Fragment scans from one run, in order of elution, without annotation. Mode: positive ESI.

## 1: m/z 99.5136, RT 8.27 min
[97.011/100.0%]

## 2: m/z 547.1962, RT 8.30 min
[337.108/100.0% 338.110/23.1% 233.078/10.3% 339.106/6.3%]

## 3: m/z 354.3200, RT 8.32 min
[331.301/100.0% 354.324/62.6% 113.079/50.0% 77.007/37.4% 127.115/34.2% 352.229/33.8% 101.038/31.1% 259.868/30.6% 331.158/30.2% 115.114/28.4% 167.134/27.0% 208.137/27.0% 94.875/25.7% 206.155/23.9% 95.018/23.4% 292.048/23.4% 273.955/23.0% 331.248/23.0% 332.297/23.0% 215.042/22.5% 315.224/22.1% 311.252/21.6% 313.296/21.6% 310.309/21.2% 99.068/20.3% 107.054/20.3% 336.300/20.3% 147.086/19.8%]

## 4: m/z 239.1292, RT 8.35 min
[105.035/100.0% 163.079/45.7% 226.957/44.4% 145.068/42.0% 205.092/38.9% 164.082/35.8% 239.131/35.8% 99.044/29.6% 203.192/29.6% 135.119/29.0% 193.130/29.0% 90.978/26.5% 139.086/26.5% 134.102/24.1% 139.107/14.8%]

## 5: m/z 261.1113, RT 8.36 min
[261.111/100.0% 93.071/15.2% 242.180/13.9% 183.138/12.8% 236.886/12.8% 227.169/12.1% 143.109/11.5% 169.088/11.5% 113.154/11.1% 127.115/11.1% 203.107/10.2% 80.946/9.8% 205.123/8.7% 167.106/8.5% 245.088/8.5% 231.214/7.6% 184.105/7.2% 236.024/6.5%]

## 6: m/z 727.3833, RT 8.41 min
[337.105/100.0% 338.110/15.9% 413.260/13.2% 101.096/11.2% 173.149/7.3% 366.149/7.3% 137.114/7.2% 115.076/7.0% 258.160/7.0% 155.113/6.9% 213.045/6.8% 724.489/6.7% 189.832/6.5% 414.309/6.3% 566.404/6.2% 117.093/6.1% 602.315/6.1% 445.308/5.8% 105.031/5.7% 203.129/5.7% 322.201/5.6% 387.252/5.6% 396.428/5.6% 582.431/5.6% 215.168/5.5% 556.316/5.4% 159.139/5.3% 339.106/5.3%]

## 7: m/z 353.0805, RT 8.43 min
[351.220/100.0% 353.075/31.2% 334.309/29.2% 151.103/28.8% 351.178/25.6% 145.109/25.2% 166.095/25.2% 209.091/23.6% 226.993/23.6% 331.922/23.6% 83.061/22.8% 331.307/22.8% 191.182/22.0% 351.117/21.6% 336.249/21.2% 335.299/20.4% 312.326/19.6% 313.068/19.6% 230.139/19.2% 132.102/18.4% 349.764/17.2% 107.085/16.8% 225.116/15.6% 238.182/14.0% 259.042/13.2% 237.933/12.0% 160.973/6.0% 307.916/5.6%]

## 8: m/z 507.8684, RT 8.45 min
[133.089/100.0% 243.150/100.0% 261.120/100.0% 215.145/83.7% 494.121/83.7% 256.305/81.4% 233.140/80.2% 254.139/80.2% 149.033/77.9% 365.125/76.8% 459.412/72.1% 489.149/72.1% 99.117/70.9% 358.777/70.9% 496.882/70.9% 140.154/69.8% 203.050/68.6% 89.061/66.3% 310.289/62.8% 134.086/60.4% 336.760/59.3% 357.070/59.3% 497.361/59.3% 246.085/57.0% 276.161/57.0% 505.355/57.0% 337.109/55.8% 287.952/54.6%]

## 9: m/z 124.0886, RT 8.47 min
[124.089/100.0% 115.969/14.5% 91.059/12.1% 82.868/10.9% 116.917/8.7%]

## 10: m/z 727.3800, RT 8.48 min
[337.103/100.0% 338.109/50.3% 117.094/26.8% 725.856/25.3% 715.506/24.3% 233.180/22.9% 339.122/22.9% 554.489/22.9% 502.869/21.8% 217.190/21.5% 366.138/20.4% 251.181/20.1% 101.096/19.0% 302.204/19.0% 604.415/19.0% 413.266/18.3% 690.022/18.3% 725.505/18.3% 590.229/18.0% 387.244/17.6% 448.308/17.6% 175.135/17.2% 186.141/17.2% 371.237/16.9% 489.343/16.9% 581.424/16.6% 237.026/16.2% 281.072/16.2%]

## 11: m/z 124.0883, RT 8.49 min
[124.089/100.0% 106.075/9.4% 74.940/6.7%]

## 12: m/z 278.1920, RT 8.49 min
[278.192/100.0% 233.134/60.5% 117.071/55.8% 205.101/42.5% 205.166/32.6% 192.088/30.5% 108.853/30.1% 276.263/29.2% 206.169/28.8% 145.113/27.9% 218.105/26.6% 87.047/25.3% 118.079/24.9% 179.077/24.5% 191.087/24.0% 237.094/23.6% 219.102/21.9% 155.083/20.6% 176.070/20.2% 252.263/20.2% 92.061/19.7% 203.087/19.7% 261.203/19.3% 181.125/17.6% 267.993/15.9% 105.066/15.5% 234.137/15.5% 153.069/14.6%]

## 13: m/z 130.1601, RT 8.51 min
[130.161/100.0% 120.026/7.6% 86.096/6.4% 115.965/6.4% 111.021/4.8% 104.935/3.7% 84.084/3.5% 91.010/2.9% 126.965/2.6% 117.945/2.0% 112.091/1.4% 99.879/1.2% 91.871/0.9%]

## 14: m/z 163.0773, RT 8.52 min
[163.075/100.0% 105.032/91.5% 114.978/22.3% 115.965/20.2%]

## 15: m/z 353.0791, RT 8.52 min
[351.219/100.0% 165.166/68.5% 86.101/67.4% 314.980/61.8% 309.228/56.2% 311.122/50.6% 235.001/49.4% 295.137/48.3% 306.904/47.2% 318.256/46.1% 185.943/42.7% 320.110/42.7% 351.271/41.6% 251.282/38.2% 327.201/38.2% 351.125/38.2% 129.072/37.1% 351.096/28.1% 351.431/18.0% 288.093/15.7% 195.796/6.7% 208.129/6.7%]

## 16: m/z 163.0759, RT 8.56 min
[163.076/100.0% 105.039/44.4% 143.957/34.3% 114.963/29.2% 89.104/21.9% 116.952/21.4% 116.975/20.2% 115.042/19.7% 128.973/10.1%]

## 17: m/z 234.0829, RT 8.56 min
[234.085/100.0% 191.921/45.3% 138.872/44.6% 191.000/31.7% 149.942/23.8% 94.075/13.0%]

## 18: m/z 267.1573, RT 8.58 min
[267.160/100.0% 81.071/32.4% 133.976/32.4% 173.207/28.9% 113.133/28.4% 125.061/25.8% 223.116/25.3% 98.985/23.6% 127.077/22.7% 95.047/21.8% 145.097/20.9% 105.041/20.4% 163.006/20.0% 210.130/15.1% 166.985/14.2% 109.071/13.3% 209.119/8.9%]

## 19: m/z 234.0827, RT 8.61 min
[234.083/100.0% 142.119/19.7% 125.103/19.4% 193.116/18.5% 195.063/14.9% 193.168/12.8% 137.132/11.6% 190.983/10.7% 199.845/10.4% 134.134/5.4%]

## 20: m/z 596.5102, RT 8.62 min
[338.118/100.0% 310.314/77.4% 132.876/74.2% 337.103/74.2% 135.098/68.1% 279.182/68.1% 309.325/68.1% 281.172/66.0% 245.094/62.9% 121.100/60.8% 177.111/60.8% 203.126/59.8% 290.836/59.8% 267.174/58.8% 234.091/57.8% 283.158/57.8% 338.352/56.7% 385.372/56.7% 396.776/56.7% 155.179/54.6% 417.040/54.6% 281.143/53.6% 579.479/52.6% 593.416/52.6% 204.130/51.6% 526.197/51.6% 317.193/50.5% 329.247/48.5%]

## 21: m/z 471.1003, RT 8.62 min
[261.108/100.0% 469.392/57.5% 172.117/50.3% 261.145/46.1% 106.036/44.3% 173.123/39.5% 202.091/37.1% 203.064/36.5% 262.145/36.5% 116.057/35.9% 262.123/35.9% 130.163/32.9% 461.331/32.9% 423.143/32.3% 429.374/32.3% 111.117/31.7% 166.089/31.1% 337.113/31.1% 254.100/30.5% 269.143/30.5% 208.083/29.9% 302.280/29.9% 468.549/29.3% 158.152/28.7% 89.065/28.1% 441.085/28.1% 239.146/27.0% 191.899/25.8%]

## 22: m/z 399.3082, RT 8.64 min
[399.308/100.0% 357.156/44.5% 368.736/30.1% 285.273/28.8% 114.091/26.7% 242.285/25.0% 244.155/24.2% 357.186/23.3% 180.059/22.9% 82.951/22.5% 228.874/22.5% 397.283/21.2% 168.855/20.3% 190.902/20.3% 194.131/20.3% 397.379/19.1% 335.833/18.6% 284.827/18.2% 337.102/18.2% 200.078/17.4% 266.012/17.4% 172.083/16.9% 189.935/16.1% 383.318/16.1% 360.790/13.6% 278.017/12.7% 284.149/11.4% 326.145/2.5%]

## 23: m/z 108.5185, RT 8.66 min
[98.016/100.0% 108.521/50.0% 106.477/4.6%]

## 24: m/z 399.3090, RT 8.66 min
[399.310/100.0% 327.205/18.1% 151.145/17.8% 103.081/17.3% 329.767/15.7% 379.297/15.7% 195.138/14.9% 333.833/14.9% 367.394/14.9% 95.084/14.6% 379.196/14.4% 149.062/13.8% 163.073/13.8% 202.869/13.6% 113.095/13.3% 253.217/13.0% 285.028/12.5% 338.125/12.5% 375.008/12.5% 397.378/12.2% 360.013/12.0% 397.320/12.0% 325.324/11.2% 327.921/10.9% 337.106/9.8% 355.194/9.8% 396.158/9.8% 125.074/9.3%]

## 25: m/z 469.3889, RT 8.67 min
[469.388/100.0% 261.111/60.0% 283.061/53.3% 181.988/51.1% 421.334/45.9% 208.915/45.2% 339.157/45.2% 466.559/45.2% 317.083/43.0% 467.539/39.3% 172.116/37.8% 200.863/37.8% 305.138/36.3% 433.122/34.1% 157.119/33.3% 169.085/31.9% 234.049/31.9% 428.044/31.9% 466.786/31.9% 341.386/30.4% 423.319/29.6% 283.158/28.9% 286.029/28.9% 466.365/28.1% 181.000/27.4% 400.841/27.4% 466.522/27.4% 132.109/26.7%]

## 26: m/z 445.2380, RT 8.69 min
[443.339/100.0% 233.075/85.6% 445.238/85.6% 429.263/47.7% 132.121/47.0% 303.165/47.0% 440.943/45.5% 263.128/43.9% 371.168/43.2% 107.967/40.9% 132.102/40.9% 256.107/38.6% 325.019/38.6% 345.172/38.6% 399.247/38.6% 315.101/37.1% 168.058/35.6% 231.982/35.6% 368.160/35.6% 338.103/34.8% 333.172/33.3% 389.167/33.3% 405.143/32.6% 413.229/32.6% 419.341/32.6% 233.101/31.8% 231.026/31.1% 409.339/31.1%]

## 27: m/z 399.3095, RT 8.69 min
[399.311/100.0% 161.149/21.6% 133.091/19.5% 267.216/18.4% 109.083/17.9% 364.333/17.4% 337.059/15.8% 117.089/15.3% 397.326/15.3% 261.120/13.4% 119.090/12.6% 335.247/12.4% 161.083/12.1% 278.993/12.1% 391.326/11.8% 333.169/10.5% 338.118/9.7% 350.381/8.7% 234.085/8.4% 397.287/8.2% 190.904/7.9% 337.113/7.9% 343.262/7.6% 341.184/7.1% 380.331/6.8% 394.404/6.1% 124.834/1.6% 319.129/1.6%]

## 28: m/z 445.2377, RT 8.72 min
[233.082/100.0% 445.234/95.3% 443.331/70.7% 132.101/58.6% 234.085/43.3% 358.160/40.0% 257.066/39.3% 149.058/37.3% 259.023/33.3% 344.084/33.3% 363.984/32.7% 269.078/31.3% 287.109/31.3% 205.080/30.0% 398.730/29.3% 179.077/28.7% 337.103/28.7% 315.122/28.0% 371.226/26.7% 442.284/26.7% 275.088/26.0% 442.828/26.0% 187.151/24.7% 389.174/24.7% 214.935/24.0% 308.188/21.3% 341.049/20.7% 234.110/15.3%]

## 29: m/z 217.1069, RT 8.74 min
[217.104/100.0% 105.035/28.8% 175.098/27.9% 175.127/27.9% 159.101/25.7% 99.970/21.2% 113.093/19.8% 135.928/19.8% 148.086/14.4%]

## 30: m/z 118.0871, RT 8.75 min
[118.087/100.0% 113.855/19.6% 91.053/9.1%]

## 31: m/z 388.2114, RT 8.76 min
[386.302/100.0% 274.093/57.8% 181.082/56.9% 340.868/56.9% 123.079/50.0% 90.058/49.1% 347.214/48.3% 341.193/47.4% 223.086/45.7% 372.268/44.8% 350.235/44.0% 166.092/43.1% 214.987/43.1% 300.003/42.2% 385.305/41.4% 343.155/38.8% 363.828/37.1% 191.899/32.7% 327.223/32.7% 288.927/31.9% 345.124/31.9% 239.167/31.0% 349.183/28.4% 163.952/25.0% 369.133/19.0% 359.247/12.9% 280.841/9.5%]

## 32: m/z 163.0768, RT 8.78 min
[105.035/100.0% 143.969/70.7% 114.980/65.2% 153.040/64.1% 107.060/62.0% 119.955/58.7% 135.967/47.8%]

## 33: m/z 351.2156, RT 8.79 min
[351.218/100.0% 349.196/44.4% 268.118/22.9% 267.025/20.5% 333.297/20.5% 115.117/20.2% 121.103/19.5% 149.099/19.5% 294.128/19.2% 184.019/18.9% 349.236/18.2% 309.190/17.9% 349.158/17.6% 317.328/16.9% 239.198/16.6% 334.307/16.6% 324.969/16.2% 327.127/15.2% 291.139/14.6% 185.990/14.2% 291.081/14.2% 333.151/13.9% 333.205/13.9% 172.922/12.6% 290.993/11.9% 164.903/11.3% 288.081/11.3% 284.318/10.9%]

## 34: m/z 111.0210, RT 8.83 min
[109.023/100.0% 88.007/92.7% 98.963/89.0% 100.017/87.8% 91.010/76.8% 97.011/72.0% 101.013/65.9% 82.023/61.0% 106.017/57.3% 100.982/37.8% 88.999/25.6%]

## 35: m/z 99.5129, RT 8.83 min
[88.003/100.0% 97.011/98.7% 87.082/90.9%]

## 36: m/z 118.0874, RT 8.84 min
[118.087/100.0% 89.035/18.5% 91.068/17.2%]

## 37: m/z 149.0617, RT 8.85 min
[149.062/100.0% 105.036/36.1% 117.980/17.8% 122.100/17.2% 97.125/11.7% 124.966/4.2%]

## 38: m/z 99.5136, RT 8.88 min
[88.006/100.0% 84.001/95.6% 97.009/92.5% 89.005/62.7% 98.010/17.9%]

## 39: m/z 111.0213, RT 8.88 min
[111.025/100.0% 109.021/83.7% 98.967/70.8% 97.013/64.2% 106.016/62.6% 88.004/55.3% 87.006/54.5% 100.010/39.8% 99.952/27.6% 100.958/21.1% 109.131/21.1%]

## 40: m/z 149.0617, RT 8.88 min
[149.060/100.0% 80.952/20.0% 93.071/17.6% 102.056/16.2% 105.035/16.2% 116.973/12.4% 136.856/12.4%]

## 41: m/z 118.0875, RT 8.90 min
[118.088/100.0% 115.034/26.8%]

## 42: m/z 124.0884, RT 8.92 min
[124.088/100.0% 122.023/3.4%]

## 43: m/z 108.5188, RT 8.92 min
[98.015/100.0%]

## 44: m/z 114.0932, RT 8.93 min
[114.093/100.0% 114.113/12.9% 114.051/11.7% 114.066/10.7%]

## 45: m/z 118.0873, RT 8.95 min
[118.086/100.0% 91.791/19.7% 74.906/1.9%]

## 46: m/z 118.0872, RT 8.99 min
[118.087/100.0% 115.967/20.3%]

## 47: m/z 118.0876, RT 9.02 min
[118.088/100.0% 90.054/22.8% 82.898/17.4% 106.887/2.7%]

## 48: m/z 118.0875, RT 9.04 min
[118.088/100.0% 118.064/10.3%]

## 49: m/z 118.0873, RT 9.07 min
[118.088/100.0% 100.479/25.9% 115.529/18.4%]

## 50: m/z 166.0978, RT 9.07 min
[124.088/100.0% 120.082/81.9% 166.101/79.1% 125.070/36.3% 121.063/31.3% 124.997/15.9% 125.085/15.4% 126.926/12.1%]

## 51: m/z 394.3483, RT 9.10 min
[394.348/100.0% 377.323/26.6% 378.330/22.2% 337.104/19.9% 155.043/17.5% 166.087/15.9% 311.234/15.9% 322.254/15.6% 211.139/15.2% 158.961/15.0% 350.958/14.7% 259.215/13.8% 323.261/13.8% 195.143/11.2% 252.297/11.2% 355.242/11.0% 225.106/10.7% 351.181/10.7% 132.105/10.3% 243.143/10.3% 177.119/9.6% 349.199/9.6% 250.158/9.3% 157.124/8.4% 226.965/8.4% 346.078/8.4% 375.350/8.4% 306.904/7.5%]

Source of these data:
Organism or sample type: Homo sapiens
Acquired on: maXis
Preparation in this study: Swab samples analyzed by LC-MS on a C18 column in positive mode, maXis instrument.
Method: C18 column, positive mode, maXis
Material: skin swab, navel
Study: Surferbiome London
